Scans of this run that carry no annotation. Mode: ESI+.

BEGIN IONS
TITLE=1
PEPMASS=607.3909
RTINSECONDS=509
98.9844 29
170.0575 36
265.9624 34
327.0746 100
328.0701 28
329.2224 33
332.0234 27
383.1387 68
384.1490 34
393.1599 28
437.2354 30
439.1987 74
439.2404 28
495.2629 44
496.2744 46
497.2712 36
551.3178 37
553.3181 26
570.3669 29
604.3944 26
604.8443 28
605.4107 95
END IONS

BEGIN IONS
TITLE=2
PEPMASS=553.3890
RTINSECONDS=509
91.0626 50
100.0924 45
105.0650 36
108.0771 35
129.9831 35
184.8918 43
211.1539 34
243.2207 45
257.0379 33
270.2903 42
284.8189 36
299.0563 39
311.3258 36
337.1822 36
344.8267 34
355.0596 36
385.4513 36
435.2774 37
509.3826 42
550.6204 53
551.3528 100
551.6293 35
END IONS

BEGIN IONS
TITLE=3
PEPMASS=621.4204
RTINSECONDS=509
128.9549 15
227.0390 17
251.0520 16
273.1676 15
284.2897 17
309.9788 22
311.3015 16
327.0820 26
342.3549 15
346.9476 18
383.1353 32
384.1434 15
439.2053 38
446.8597 15
495.2665 22
497.2938 17
511.2614 36
532.8415 16
583.3295 40
584.3301 18
619.3994 27
621.4138 100
END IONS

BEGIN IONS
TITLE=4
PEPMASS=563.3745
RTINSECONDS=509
122.0964 12
200.1322 9
226.9490 14
243.0579 13
272.9735 10
282.2852 10
305.1933 10
337.0931 26
339.1109 10
371.3861 10
393.1623 30
422.7908 10
441.7625 9
449.2316 40
450.2278 11
521.3798 15
525.2469 9
525.4044 11
529.0076 10
561.3549 13
561.3831 19
563.3802 100
END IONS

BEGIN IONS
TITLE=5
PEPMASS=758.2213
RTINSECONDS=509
147.0642 45
149.0453 39
207.0364 45
221.0813 31
225.0494 30
240.0804 22
281.0470 36
285.0142 32
299.0638 100
300.0578 49
301.0582 28
324.8421 23
355.0657 56
357.0631 26
415.0341 39
415.0392 43
416.0318 33
417.0320 28
429.0790 27
429.0892 24
756.4588 27
756.5560 24
END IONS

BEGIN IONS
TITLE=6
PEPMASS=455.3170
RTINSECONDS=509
71.9111 31
117.0626 37
119.0804 26
120.0837 26
124.1246 28
133.1046 31
148.1297 25
164.9880 34
232.2113 27
239.8954 33
265.2261 25
270.1693 31
321.2577 30
325.2763 27
344.1285 24
354.2743 33
397.8860 24
411.3774 25
422.2998 25
452.8116 28
453.3264 34
453.3651 100
END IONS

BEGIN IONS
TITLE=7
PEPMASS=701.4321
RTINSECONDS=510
132.1271 31
139.1194 22
158.9723 28
182.1338 35
186.0926 24
186.1279 29
188.0717 30
226.8801 23
226.9418 27
228.1445 27
372.2419 23
381.2272 23
397.3423 26
439.1894 24
445.2750 23
537.2057 23
645.3644 100
646.3745 69
697.5623 24
698.4498 27
699.4332 24
701.4218 40
END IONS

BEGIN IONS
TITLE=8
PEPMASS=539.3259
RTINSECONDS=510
107.9695 7
111.0226 7
132.0814 6
132.9864 6
200.9835 6
235.0549 6
251.0551 7
270.2773 6
286.2314 6
429.7394 6
441.2156 28
442.2186 10
497.2788 100
497.3633 11
498.2818 56
499.2823 15
504.5279 6
516.3267 9
537.3363 8
537.3950 14
537.4291 10
539.3297 25
END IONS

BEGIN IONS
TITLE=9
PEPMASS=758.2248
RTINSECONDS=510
54.9678 38
94.0631 47
150.1316 59
207.0344 100
221.0867 66
222.0871 66
225.0480 41
239.0933 56
281.0507 94
282.0513 51
285.0109 72
299.0597 57
341.0182 40
344.9732 44
359.0193 66
361.0323 49
415.0334 86
417.0321 60
418.9853 45
503.1110 41
681.5751 44
756.3732 40
END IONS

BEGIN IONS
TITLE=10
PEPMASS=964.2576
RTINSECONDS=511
136.1123 24
167.0571 30
190.1299 24
221.0840 28
225.0415 23
239.0943 39
281.0479 72
283.0592 22
285.0179 32
299.0621 100
300.0668 48
326.9678 23
339.8113 23
341.0180 28
342.0193 23
355.0664 59
356.0673 44
359.0322 35
360.0329 38
429.0837 31
431.0894 24
490.0436 30
END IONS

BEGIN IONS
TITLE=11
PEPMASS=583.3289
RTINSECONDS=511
76.0588 25
107.9695 21
126.0871 19
158.9773 22
165.8353 17
203.1478 20
226.1762 17
441.2156 34
442.2207 23
471.2855 17
497.2744 100
498.2804 81
499.2903 27
527.4296 19
539.3265 24
539.4131 17
540.3177 22
540.7729 19
550.8443 17
556.8444 17
581.3609 23
583.3361 27
END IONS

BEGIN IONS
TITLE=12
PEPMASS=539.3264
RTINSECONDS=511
129.9921 6
155.8807 7
173.0894 5
220.0491 5
226.0488 5
243.0562 5
270.0743 6
307.1015 5
309.1165 5
339.7011 5
350.2846 5
385.1572 7
433.3486 5
441.2157 38
442.2145 11
497.2789 100
498.2838 54
499.2878 11
535.8271 7
537.3434 12
537.4158 6
539.3185 16
END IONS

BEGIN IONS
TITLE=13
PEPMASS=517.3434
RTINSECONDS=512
129.9830 17
145.1004 11
158.9697 12
173.9834 11
189.1185 12
190.9733 14
251.0456 100
251.0897 12
273.2070 11
277.1126 11
307.1066 24
308.1079 20
318.2113 11
341.0083 11
363.1700 17
364.1723 19
377.2041 12
407.2380 11
459.9930 13
514.4046 20
515.3557 28
515.4313 24
END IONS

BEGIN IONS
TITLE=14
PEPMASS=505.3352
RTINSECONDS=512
165.0852 30
202.1419 28
219.9635 35
231.9777 26
243.1338 35
264.1543 31
271.2433 34
284.8155 30
319.2097 28
344.0103 33
377.2041 35
462.3438 26
463.2799 28
463.3042 26
465.3176 77
494.3112 34
502.4116 29
503.3167 49
503.3586 44
503.4295 39
503.8082 27
505.3313 100
END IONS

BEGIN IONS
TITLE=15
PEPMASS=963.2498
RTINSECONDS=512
149.0451 100
167.0555 39
221.0808 26
222.0845 43
225.0473 41
226.9520 27
239.0955 56
266.9995 39
281.0500 41
285.0076 29
299.0617 62
300.0625 32
341.0164 66
344.9801 30
355.0755 64
356.0754 27
357.0729 35
359.0287 45
360.0195 34
415.0402 50
420.0002 30
429.0892 28
END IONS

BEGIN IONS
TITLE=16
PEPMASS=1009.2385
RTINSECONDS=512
118.1288 3
184.8890 4
255.1777 4
285.8139 3
324.9210 3
326.2533 4
335.1786 3
347.1663 3
349.1866 3
355.0616 3
356.0971 3
395.9350 3
870.0751 4
979.7357 4
1004.2452 3
1004.8446 3
1005.2438 78
1005.3647 3
1006.2418 100
1006.4382 3
1007.2393 73
1009.2368 19
END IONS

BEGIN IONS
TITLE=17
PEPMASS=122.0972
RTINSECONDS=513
51.0571 9
92.0548 20
93.0543 13
94.0650 28
99.8596 24
106.0654 100
106.0937 14
107.0718 22
108.0680 11
122.0987 55
END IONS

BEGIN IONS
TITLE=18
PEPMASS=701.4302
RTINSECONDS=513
111.0855 12
126.0647 10
129.8515 10
130.9925 11
134.9976 10
158.9647 11
187.0659 11
189.1076 10
205.0813 9
215.9820 9
243.1382 15
284.2850 10
375.1351 11
537.4824 12
551.4282 10
646.3801 13
648.4219 13
683.4448 11
698.0984 10
698.7402 10
698.9927 10
701.4250 100
END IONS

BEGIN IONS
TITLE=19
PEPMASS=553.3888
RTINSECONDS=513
109.0746 54
133.9818 41
149.0298 33
156.0696 34
186.0980 29
209.0939 33
226.9520 29
227.1199 31
244.1652 29
257.1400 29
276.2684 31
298.3405 50
309.8561 26
315.1194 26
436.3867 27
462.4165 37
550.6071 43
550.6375 59
551.3569 71
551.4199 34
551.5450 29
551.6321 100
END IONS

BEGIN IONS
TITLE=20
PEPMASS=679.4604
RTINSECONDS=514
122.0964 15
159.1128 15
225.0490 14
238.9130 14
273.1083 17
289.1480 16
343.0863 19
344.0804 15
388.8465 15
495.2453 19
511.2621 32
545.3831 15
593.3428 15
606.8969 15
607.3869 24
608.3981 20
652.8741 17
663.4384 21
673.8548 14
676.4697 28
677.4485 47
679.4598 100
END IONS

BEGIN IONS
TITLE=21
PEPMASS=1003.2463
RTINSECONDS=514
147.0694 8
149.0435 10
223.0636 9
225.0462 10
266.9995 8
281.0513 13
282.0491 7
283.0473 7
285.0114 9
299.0616 18
301.0546 7
341.0179 12
343.0166 10
355.0692 22
356.0699 21
357.0676 19
359.0290 11
360.0269 8
361.0254 10
430.0865 6
431.0857 9
1003.2448 100
END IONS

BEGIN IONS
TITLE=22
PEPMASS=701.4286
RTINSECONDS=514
137.1266 9
153.0584 8
214.8282 9
225.9906 8
255.2001 8
275.1119 11
294.9472 8
304.0296 8
307.1784 8
370.2440 8
453.3836 9
497.3782 8
551.3209 8
596.8970 7
630.3353 8
645.3639 16
646.3486 9
657.3981 8
659.3898 10
698.9509 8
699.1876 7
701.4319 100
END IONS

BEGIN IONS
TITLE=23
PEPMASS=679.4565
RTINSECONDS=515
121.0650 14
191.0173 14
229.0979 14
239.0885 15
243.9259 15
343.0697 16
399.1358 14
495.2678 32
511.2586 16
513.2809 14
567.3251 19
576.6968 15
586.7004 15
613.3519 20
621.3581 14
630.0605 16
658.4293 15
676.3631 14
676.4884 25
677.4434 28
677.4875 20
679.4568 100
END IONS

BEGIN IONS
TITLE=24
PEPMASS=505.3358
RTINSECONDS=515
97.1063 25
130.1647 21
145.0070 23
167.1399 22
169.0106 18
171.1181 18
179.1910 29
207.9587 19
239.2147 22
260.1264 21
373.7834 21
405.4769 22
417.2964 18
463.2914 20
467.3322 20
470.3597 20
475.2847 22
482.3311 21
502.3820 35
503.3197 19
503.4430 48
505.3337 100
END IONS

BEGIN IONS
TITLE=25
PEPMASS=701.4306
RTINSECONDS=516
69.0704 5
96.0442 4
176.1506 5
223.0588 5
226.9495 9
261.2734 6
327.9918 6
348.1904 4
384.1899 4
391.8760 4
429.3223 4
430.1888 4
517.3623 4
530.0927 5
551.5400 4
584.1620 5
645.3801 7
646.3300 4
697.8193 5
698.2347 5
699.4792 14
701.4257 100
END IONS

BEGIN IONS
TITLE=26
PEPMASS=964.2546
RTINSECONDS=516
147.0640 53
149.0468 59
167.0558 41
207.0344 43
221.0875 65
225.0413 25
227.0407 29
239.0945 52
241.0976 29
266.9979 50
281.0499 74
285.0132 27
299.0555 100
300.0630 40
301.0565 30
341.0151 49
342.0213 34
355.0710 45
357.0676 34
359.0231 66
429.0889 26
430.0858 24
END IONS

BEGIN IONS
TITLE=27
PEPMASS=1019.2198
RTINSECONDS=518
179.0922 36
225.0667 36
226.9564 45
284.9126 36
287.0970 40
306.9408 43
323.1114 39
338.9895 34
342.1703 34
430.9112 38
511.2506 57
539.8699 34
541.1229 38
579.4810 40
631.9094 35
678.4755 45
680.4418 46
932.6019 41
982.6397 44
1015.7370 36
1017.2288 38
1019.2211 100
END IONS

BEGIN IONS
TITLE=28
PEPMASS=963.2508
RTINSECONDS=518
147.0674 59
149.0441 35
208.0322 28
221.0848 39
225.0405 90
226.0483 27
239.0945 40
281.0529 94
282.0519 42
285.0098 63
299.0623 100
300.0672 29
301.0609 34
326.9672 40
341.0219 66
343.0288 36
355.0724 63
356.0713 35
359.0273 57
415.0327 27
430.0804 34
504.0990 31
END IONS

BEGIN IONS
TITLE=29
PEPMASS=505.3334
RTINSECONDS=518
108.0769 24
122.1029 28
159.1402 22
164.1605 29
186.0924 25
201.8984 22
204.1871 27
208.9901 23
243.1335 22
284.8084 26
293.1447 22
301.1625 23
330.1868 22
460.4451 30
463.2895 22
465.2751 24
467.3351 33
485.3380 24
485.6581 28
503.3100 42
503.4262 35
505.3317 100
END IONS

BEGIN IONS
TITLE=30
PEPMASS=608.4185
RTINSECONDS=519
121.1044 11
149.0492 13
167.0601 11
170.0549 11
214.9332 13
221.0903 11
240.1699 11
243.1245 11
267.0184 14
281.0548 23
299.0646 11
310.3013 12
339.9434 14
402.0096 13
419.0016 11
437.0939 11
453.7651 12
473.4467 11
492.9538 10
604.8640 11
606.3824 20
608.4221 100
END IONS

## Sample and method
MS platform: maXis
Study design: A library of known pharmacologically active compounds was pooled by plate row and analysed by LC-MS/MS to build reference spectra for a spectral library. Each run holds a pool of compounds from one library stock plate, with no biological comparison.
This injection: extract: methanol; run type: standard; dose: 10 µM
Title: NIH Pharmacologically Active Library
